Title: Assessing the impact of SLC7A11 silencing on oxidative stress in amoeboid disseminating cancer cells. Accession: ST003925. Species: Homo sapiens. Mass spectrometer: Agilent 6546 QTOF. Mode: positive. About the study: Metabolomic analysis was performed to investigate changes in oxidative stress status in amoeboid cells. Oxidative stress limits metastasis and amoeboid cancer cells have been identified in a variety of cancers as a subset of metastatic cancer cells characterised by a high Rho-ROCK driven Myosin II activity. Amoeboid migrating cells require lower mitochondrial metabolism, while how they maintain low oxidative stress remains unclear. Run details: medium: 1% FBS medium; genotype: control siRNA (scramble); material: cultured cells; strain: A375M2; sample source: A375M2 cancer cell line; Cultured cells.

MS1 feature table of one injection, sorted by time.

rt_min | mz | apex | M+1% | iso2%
7.47 | 296.121 | 5.1e3 | - | -
7.48 | 209.101 | 1.1e4 | - | -
7.48 | 295.100 | 1.0e4 | - | -
7.48 | 186.058 | 7.8e3 | - | -
7.48 | 330.128 | 7.7e3 | - | -
7.48 | 143.081 | 6.9e3 | - | -
7.48 | 255.108 | 6.4e3 | - | -
7.48 | 353.007 | 4.4e3 | - | -
7.50 | 236.909 | 6.2e3 | - | -
7.52 | 219.112 | 5.3e3 | - | -
7.53 | 253.115 | 1.9e4 | 14 | -
7.55 | 160.075 | 1.4e4 | 16 | -
7.55 | 448.983 | 8.8e3 | - | -
7.57 | 491.123 | 9.7e3 | - | -
7.57 | 764.788 | 4.8e3 | - | -
7.57 | 154.086 | 4.8e3 | - | -
7.57 | 200.139 | 4.7e3 | - | -
7.57 | 144.065 | 4.3e3 | - | -
7.58 | 201.078 | 1.4e4 | - | -
7.58 | 273.029 | 8.8e3 | - | -
7.63 | 295.125 | 1.5e4 | 14 | -
7.63 | 239.966 | 1.1e4 | - | -
7.65 | 200.091 | 7.8e3 | - | -
7.65 | 273.143 | 5.3e3 | - | -
7.67 | 146.972 | 9.9e3 | - | -
7.67 | 121.050 | 6.8e3 | - | -
7.67 | 174.877 | 5.6e3 | - | -
7.67 | 104.950 | 4.9e3 | - | -
7.67 | 116.089 | 4.9e3 | - | -
7.67 | 352.933 | 4.9e3 | - | -
7.67 | 326.868 | 4.7e3 | - | -
7.68 | 304.886 | 7.3e3 | - | -
7.68 | 169.096 | 6.0e3 | - | -
7.68 | 233.890 | 5.5e3 | - | -
7.68 | 632.795 | 5.0e3 | - | -
7.68 | 100.963 | 4.6e3 | - | -
7.70 | 109.943 | 9.0e3 | - | -
7.70 | 200.900 | 4.5e3 | - | -
7.72 | 117.931 | 1.4e4 | - | -
7.72 | 136.931 | 9.4e3 | - | -
7.72 | 176.979 | 7.1e3 | - | -
7.72 | 102.942 | 6.9e3 | - | -
7.72 | 780.753 | 4.7e3 | - | -
7.73 | 196.916 | 1.3e4 | - | -
7.73 | 218.054 | 7.7e3 | - | -
7.73 | 224.886 | 5.1e3 | - | -
7.77 | 298.869 | 1.8e4 | - | -
7.77 | 302.891 | 8.6e3 | - | -
7.77 | 302.195 | 5.3e3 | - | -
7.80 | 477.008 | 5.6e3 | - | -
7.80 | 325.186 | 4.8e3 | - | -
7.82 | 180.929 | 2.1e4 | - | -
7.82 | 158.968 | 7.2e3 | - | -
7.82 | 198.073 | 5.3e3 | - | -
7.87 | 213.123 | 2.2e4 | 11 | -
7.87 | 142.086 | 1.7e4 | - | -
7.87 | 167.081 | 1.2e4 | - | -
7.87 | 455.028 | 1.2e4 | 20 | -
7.87 | 196.124 | 1.2e4 | - | -
7.87 | 169.133 | 1.0e4 | - | -
7.87 | 109.004 | 6.4e3 | - | -
7.87 | 217.114 | 5.0e3 | - | -
7.87 | 503.208 | 5.0e3 | - | -
7.87 | 266.111 | 5.0e3 | - | -
7.87 | 630.990 | 4.7e3 | - | -
7.87 | 376.906 | 4.6e3 | - | -
7.87 | 492.975 | 4.3e3 | - | -
7.88 | 165.030 | 1.2e4 | - | -
7.88 | 485.357 | 1.1e4 | 51 | -
7.88 | 285.081 | 9.5e3 | 29 | -
7.88 | 417.943 | 9.0e3 | - | -
7.88 | 131.056 | 8.4e3 | - | -
7.88 | 117.057 | 7.1e3 | - | -
7.88 | 577.939 | 7.0e3 | - | -
7.88 | 101.038 | 6.8e3 | - | -
7.88 | 331.164 | 6.2e3 | - | -
7.88 | 380.998 | 6.1e3 | - | -
7.90 | 188.067 | 1.9e4 | - | -
7.90 | 401.977 | 1.7e4 | 13 | -
7.90 | 148.075 | 6.6e3 | - | -
7.90 | 366.007 | 5.7e3 | - | -
7.90 | 243.169 | 4.4e3 | - | -
7.92 | 376.129 | 7.7e3 | - | -
7.92 | 468.279 | 6.7e3 | - | -
7.92 | 313.222 | 5.6e3 | - | -
7.93 | 245.185 | 7.6e3 | 25 | -
7.93 | 423.959 | 7.2e3 | - | -
7.93 | 396.885 | 7.1e3 | - | -
7.93 | 632.787 | 6.6e3 | - | -
7.93 | 599.919 | 5.8e3 | - | -
7.93 | 449.222 | 5.7e3 | - | -
7.95 | 210.049 | 1.7e4 | 14 | -
7.95 | 104.063 | 1.1e4 | - | -
7.95 | 578.362 | 1.0e4 | 37 | -
7.95 | 364.018 | 7.7e3 | - | -
7.95 | 396.892 | 7.5e3 | - | -
7.95 | 386.000 | 5.3e3 | - | -
7.95 | 593.905 | 5.1e3 | - | -
7.97 | 107.055 | 1.7e4 | - | -
7.97 | 105.051 | 1.3e4 | - | -
7.97 | 204.033 | 1.1e4 | - | -
7.97 | 261.089 | 9.8e3 | - | -
7.97 | 369.111 | 6.9e3 | - | -
7.97 | 106.073 | 5.4e3 | - | -
7.97 | 234.060 | 5.1e3 | - | -
7.97 | 122.081 | 4.4e3 | - | -
7.97 | 250.037 | 4.4e3 | - | -
7.98 | 104.049 | 7.6e3 | - | -
7.98 | 418.062 | 5.2e3 | - | -
7.98 | 441.331 | 5.0e3 | - | -
7.98 | 116.034 | 5.0e3 | - | -
8.00 | 609.990 | 1.4e4 | - | -
8.00 | 477.173 | 1.3e4 | - | -
8.00 | 256.153 | 1.1e4 | - | -
8.00 | 128.001 | 1.1e4 | - | -
8.00 | 631.970 | 1.0e4 | - | -
8.00 | 224.088 | 9.9e3 | - | -
8.00 | 418.050 | 9.3e3 | - | -
8.00 | 483.190 | 9.0e3 | - | -
8.00 | 653.950 | 7.2e3 | - | -
8.00 | 462.026 | 7.1e3 | - | -
8.00 | 653.137 | 6.3e3 | - | -
8.00 | 227.099 | 5.4e3 | - | -
8.00 | 160.096 | 4.6e3 | - | -
8.00 | 277.125 | 4.5e3 | - | -
8.02 | 174.148 | 2.0e4 | - | -
8.02 | 357.975 | 1.1e4 | - | -
8.02 | 343.986 | 1.1e4 | - | -
8.02 | 100.075 | 1.0e4 | - | -
8.02 | 496.164 | 9.4e3 | - | -
8.02 | 604.790 | 7.6e3 | - | -
8.02 | 647.936 | 7.0e3 | - | -
8.02 | 144.065 | 5.2e3 | - | -
8.02 | 269.109 | 5.1e3 | - | -
8.02 | 341.911 | 4.9e3 | - | -
8.03 | 471.974 | 9.7e3 | - | -
8.03 | 242.084 | 8.4e3 | - | -
8.03 | 420.040 | 5.4e3 | - | -
8.05 | 456.008 | 2.1e4 | - | -
8.05 | 477.990 | 7.7e3 | - | -
8.05 | 440.042 | 7.5e3 | - | -
8.07 | 143.081 | 1.2e4 | - | -
8.07 | 140.106 | 1.1e4 | - | -
8.07 | 113.070 | 1.0e4 | - | -
8.07 | 110.060 | 7.6e3 | - | -
8.07 | 114.091 | 6.5e3 | - | -
8.07 | 231.083 | 5.9e3 | - | -
8.07 | 490.158 | 5.6e3 | - | -
8.08 | 258.072 | 1.7e4 | - | -
8.08 | 136.075 | 4.8e3 | - | -
8.08 | 829.024 | 4.6e3 | - | -
8.08 | 181.096 | 4.5e3 | - | -
8.10 | 213.535 | 1.1e4 | - | -
8.10 | 277.095 | 4.7e3 | - | -
8.12 | 1475.358 | 8.8e3 | - | -
8.12 | 649.046 | 8.5e3 | - | -
8.12 | 1065.197 | 7.0e3 | - | -
8.12 | 259.037 | 6.8e3 | - | -
8.12 | 433.445 | 5.1e3 | - | -
8.12 | 925.190 | 5.1e3 | - | -
8.12 | 1477.365 | 4.4e3 | - | -
8.13 | 890.250 | 2.2e4 | 39 | -
8.13 | 313.084 | 1.6e4 | - | -
8.13 | 269.056 | 1.0e4 | - | -
8.13 | 295.074 | 7.2e3 | - | -
8.13 | 1322.376 | 5.8e3 | - | -
8.13 | 433.743 | 5.6e3 | - | -
8.15 | 302.195 | 1.4e4 | - | -
8.15 | 906.216 | 1.1e4 | 50 | -
8.15 | 438.092 | 1.1e4 | - | -
8.15 | 102.091 | 9.3e3 | - | -
8.15 | 199.070 | 9.1e3 | - | -
8.15 | 295.127 | 8.7e3 | - | -
8.15 | 398.098 | 6.9e3 | - | -
8.15 | 141.102 | 6.4e3 | - | -
8.15 | 632.083 | 5.0e3 | - | -
8.15 | 1083.179 | 4.4e3 | - | -
8.17 | 601.331 | 1.1e4 | 39 | -
8.17 | 1101.154 | 9.7e3 | - | -
8.17 | 473.088 | 8.8e3 | - | -
8.17 | 1217.190 | 7.6e3 | - | -
8.17 | 632.072 | 6.2e3 | - | -
8.17 | 342.041 | 5.6e3 | - | -
8.17 | 372.111 | 5.3e3 | - | -
8.18 | 465.316 | 1.7e4 | - | -
8.18 | 1064.210 | 9.3e3 | - | -
8.18 | 114.000 | 8.8e3 | - | -
8.18 | 909.226 | 8.8e3 | - | -
8.18 | 1085.189 | 8.3e3 | - | -
8.18 | 537.184 | 8.1e3 | - | -
8.18 | 561.195 | 7.1e3 | - | -
8.18 | 1239.170 | 4.7e3 | - | -
8.20 | 1335.341 | 1.2e4 | 64 | -
8.20 | 433.533 | 8.2e3 | - | -
8.20 | 598.192 | 6.2e3 | - | -
8.20 | 433.587 | 5.4e3 | 55 | -
8.20 | 213.068 | 5.1e3 | - | -
8.20 | 259.093 | 5.1e3 | - | -
8.20 | 437.108 | 4.9e3 | - | -
8.20 | 460.127 | 4.5e3 | - | -
8.22 | 376.115 | 2.0e4 | 21 | -
8.22 | 433.485 | 1.1e4 | - | -
8.22 | 1044.232 | 9.5e3 | 41 | -
8.22 | 433.436 | 8.7e3 | 44 | -
8.22 | 247.074 | 8.5e3 | - | -
8.22 | 313.101 | 8.4e3 | - | -
8.22 | 129.995 | 8.0e3 | - | -
8.22 | 1338.354 | 6.6e3 | 45 | -
8.22 | 1496.338 | 5.6e3 | 58 | 75
8.22 | 112.021 | 5.4e3 | - | -
8.22 | 1513.305 | 5.3e3 | 99 | -
8.22 | 1385.371 | 5.2e3 | 133 | -
8.22 | 1297.901 | 5.0e3 | 123 | 109
8.22 | 433.548 | 4.6e3 | 84 | -
8.22 | 259.106 | 4.6e3 | - | -
8.22 | 1497.332 | 4.5e3 | 94 | -
8.22 | 1385.381 | 4.4e3 | 156 | -
8.23 | 130.049 | 2.0e4 | - | -
8.23 | 230.047 | 1.8e4 | - | -
8.23 | 1473.358 | 1.7e4 | 69 | -
8.23 | 160.042 | 1.6e4 | - | -
8.23 | 373.108 | 1.6e4 | 19 | -
8.23 | 258.089 | 1.4e4 | - | -
8.23 | 239.084 | 1.3e4 | - | -
8.23 | 433.410 | 1.2e4 | 28 | -
8.23 | 433.461 | 1.0e4 | 43 | -
8.23 | 202.081 | 9.9e3 | - | -
8.23 | 1319.372 | 9.8e3 | 74 | 61
8.23 | 233.058 | 9.2e3 | - | -
8.23 | 108.044 | 7.1e3 | - | -
8.23 | 1476.360 | 7.0e3 | - | -
8.23 | 433.509 | 6.9e3 | 56 | -
8.23 | 905.227 | 6.3e3 | - | -
8.23 | 1297.889 | 5.6e3 | 109 | 97
8.23 | 433.616 | 5.6e3 | 64 | -
8.23 | 136.039 | 5.4e3 | - | -
8.23 | 867.327 | 5.3e3 | - | -
8.23 | 102.054 | 5.1e3 | - | -
8.23 | 130.032 | 5.1e3 | - | -
8.23 | 229.063 | 5.1e3 | - | -
8.23 | 1513.961 | 4.9e3 | 145 | -
8.23 | 433.562 | 4.5e3 | 77 | -
8.23 | 1603.449 | 4.5e3 | - | -
8.25 | 128.034 | 1.5e4 | - | -
8.25 | 259.073 | 1.1e4 | - | -
8.25 | 142.031 | 1.1e4 | - | -
8.25 | 433.432 | 8.0e3 | 48 | -
8.25 | 231.043 | 7.4e3 | - | -
8.25 | 156.011 | 6.6e3 | - | -
8.25 | 145.060 | 6.5e3 | - | -
8.25 | 1386.871 | 6.1e3 | 100 | -
8.25 | 433.690 | 4.9e3 | - | -
8.25 | 266.094 | 4.8e3 | - | -
8.25 | 1387.365 | 4.5e3 | 59 | -
8.25 | 139.032 | 4.4e3 | - | -
8.27 | 441.330 | 1.0e4 | - | -
8.27 | 1495.333 | 7.1e3 | - | -
8.27 | 1081.174 | 6.2e3 | - | -
8.27 | 289.086 | 5.9e3 | - | -
8.27 | 1495.354 | 5.5e3 | - | -
8.27 | 257.075 | 5.2e3 | - | -
8.27 | 1387.388 | 4.5e3 | 60 | -
8.28 | 1063.208 | 2.0e4 | - | -
8.28 | 185.037 | 1.0e4 | - | -
8.28 | 650.049 | 1.0e4 | - | -
8.28 | 1511.304 | 9.1e3 | 65 | -
8.28 | 1255.137 | 8.3e3 | - | -
8.28 | 710.084 | 8.0e3 | - | -
8.28 | 1082.178 | 7.7e3 | - | -
8.28 | 827.922 | 7.4e3 | - | -
8.28 | 1085.207 | 5.4e3 | - | -
8.28 | 188.037 | 4.5e3 | - | -
8.28 | 116.070 | 4.4e3 | - | -
8.28 | 364.116 | 4.3e3 | - | -
8.30 | 459.125 | 1.6e4 | - | -
8.30 | 369.211 | 1.5e4 | - | -
8.30 | 153.065 | 1.4e4 | - | -
8.30 | 633.059 | 1.3e4 | - | -
8.30 | 129.065 | 1.2e4 | - | -
8.30 | 107.060 | 1.2e4 | - | -
8.30 | 530.189 | 1.1e4 | 38 | -
8.30 | 474.089 | 1.0e4 | - | -
8.30 | 326.077 | 8.9e3 | - | -
8.30 | 709.942 | 8.8e3 | - | -
8.30 | 709.655 | 6.5e3 | - | -
8.30 | 187.053 | 6.2e3 | - | -
8.30 | 1066.208 | 6.1e3 | - | -
8.30 | 332.107 | 5.6e3 | - | -
8.30 | 993.509 | 5.4e3 | - | -
8.30 | 434.388 | 5.1e3 | - | -
8.30 | 162.021 | 5.1e3 | - | -
8.30 | 433.631 | 4.6e3 | - | -
8.30 | 421.139 | 4.5e3 | - | -
8.30 | 993.307 | 4.4e3 | - | -
8.32 | 181.060 | 2.1e4 | 19 | 28
8.32 | 197.989 | 1.6e4 | - | -
8.32 | 472.088 | 1.6e4 | - | -
8.32 | 460.119 | 6.1e3 | - | -
8.32 | 1117.122 | 6.0e3 | - | -
8.32 | 827.754 | 5.7e3 | 172 | -
8.32 | 361.114 | 5.6e3 | - | -
8.33 | 277.078 | 1.8e4 | - | -
8.33 | 631.073 | 1.7e4 | - | -
8.33 | 823.009 | 1.7e4 | 38 | 17
8.33 | 410.097 | 9.0e3 | - | -
8.33 | 807.040 | 7.8e3 | - | -
8.33 | 1277.114 | 5.1e3 | - | -
8.33 | 1239.169 | 4.7e3 | 61 | -
8.33 | 372.124 | 4.7e3 | - | -
8.35 | 477.100 | 1.9e4 | 22 | -
8.35 | 653.061 | 1.6e4 | 28 | -
8.35 | 669.026 | 1.5e4 | - | -
8.35 | 844.988 | 1.4e4 | - | -
8.35 | 144.065 | 1.3e4 | - | -
8.35 | 684.992 | 9.3e3 | 33 | -
8.35 | 141.101 | 8.8e3 | - | -
8.35 | 860.955 | 6.9e3 | - | -
8.35 | 116.034 | 6.2e3 | - | -
8.35 | 343.000 | 5.6e3 | - | -
8.35 | 499.082 | 5.5e3 | - | -
8.35 | 123.091 | 4.8e3 | - | -
8.35 | 651.046 | 4.7e3 | - | -
8.35 | 493.065 | 4.5e3 | - | -
8.37 | 866.969 | 6.5e3 | - | -
8.37 | 829.024 | 6.3e3 | - | -
8.37 | 691.009 | 5.9e3 | - | -
8.37 | 675.041 | 5.6e3 | - | -
8.37 | 440.111 | 5.2e3 | - | -
8.37 | 258.169 | 4.6e3 | - | -
8.38 | 200.928 | 1.0e4 | - | -
8.38 | 244.062 | 5.9e3 | - | -
8.40 | 372.869 | 8.3e3 | - | -
8.40 | 321.150 | 7.0e3 | - | -
8.40 | 397.303 | 5.9e3 | - | -
8.42 | 102.091 | 9.7e3 | - | -
8.42 | 123.116 | 8.5e3 | - | -
8.42 | 585.371 | 8.2e3 | 36 | -
8.42 | 414.838 | 7.3e3 | - | -
8.42 | 230.889 | 7.1e3 | - | -
8.42 | 410.817 | 6.8e3 | - | -
8.42 | 224.885 | 5.2e3 | - | -
8.43 | 298.095 | 9.9e3 | 22 | -
8.43 | 239.966 | 9.6e3 | - | -
8.43 | 109.942 | 8.8e3 | - | -
8.43 | 228.923 | 4.8e3 | - | -
8.45 | 450.808 | 1.0e4 | - | -
8.45 | 102.942 | 7.4e3 | - | -
8.45 | 626.769 | 7.2e3 | - | -
8.45 | 414.843 | 5.9e3 | - | -
8.45 | 418.879 | 5.7e3 | - | -
8.45 | 440.858 | 5.0e3 | - | -
8.45 | 212.879 | 4.9e3 | - | -
8.45 | 199.940 | 4.3e3 | - | -
8.47 | 298.869 | 1.9e4 | - | -
8.47 | 218.939 | 1.6e4 | - | -
8.47 | 136.930 | 9.0e3 | - | -
8.47 | 121.050 | 5.4e3 | - | -
8.48 | 827.751 | 1.1e4 | 232 | -
8.48 | 302.891 | 1.0e4 | - | -
8.48 | 993.495 | 9.7e3 | - | -
8.48 | 118.927 | 8.1e3 | - | -
8.48 | 994.109 | 6.3e3 | - | -
8.48 | 100.963 | 5.1e3 | - | -
8.48 | 295.092 | 4.5e3 | - | -
8.48 | 654.766 | 4.4e3 | - | -
8.50 | 710.076 | 2.1e4 | - | -
8.50 | 709.932 | 2.1e4 | - | -
8.50 | 709.789 | 1.7e4 | - | -
8.50 | 827.919 | 1.6e4 | 157 | -
8.50 | 710.363 | 1.3e4 | - | -
8.50 | 362.757 | 1.3e4 | 38 | -
8.50 | 993.702 | 1.2e4 | - | -
8.50 | 218.888 | 1.1e4 | - | -
8.50 | 993.300 | 8.3e3 | 40 | -
8.50 | 710.505 | 8.0e3 | - | -
8.50 | 993.508 | 7.5e3 | - | -
8.50 | 993.900 | 7.4e3 | - | -
8.50 | 857.409 | 7.1e3 | 78 | -
8.50 | 306.190 | 6.8e3 | - | -
8.50 | 857.247 | 5.6e3 | 106 | -
8.50 | 621.320 | 5.0e3 | - | -
8.50 | 709.645 | 4.7e3 | - | -
8.50 | 715.350 | 4.6e3 | - | -
8.50 | 218.066 | 4.6e3 | - | -
8.52 | 710.219 | 1.4e4 | - | -
8.52 | 275.109 | 1.3e4 | - | -
8.52 | 126.936 | 9.9e3 | - | -
8.52 | 282.892 | 8.7e3 | - | -
8.52 | 218.910 | 6.5e3 | - | -
8.52 | 834.414 | 5.8e3 | 79 | -
8.52 | 857.574 | 5.7e3 | - | -
8.52 | 834.403 | 5.4e3 | 85 | -
8.52 | 116.088 | 4.9e3 | - | -
8.53 | 278.905 | 6.5e3 | - | -
8.53 | 320.851 | 5.5e3 | - | -
8.53 | 226.896 | 5.3e3 | - | -
8.53 | 418.867 | 5.1e3 | - | -
8.55 | 180.929 | 2.2e4 | 19 | 18
8.55 | 374.903 | 1.4e4 | - | -
8.55 | 246.933 | 1.4e4 | - | -
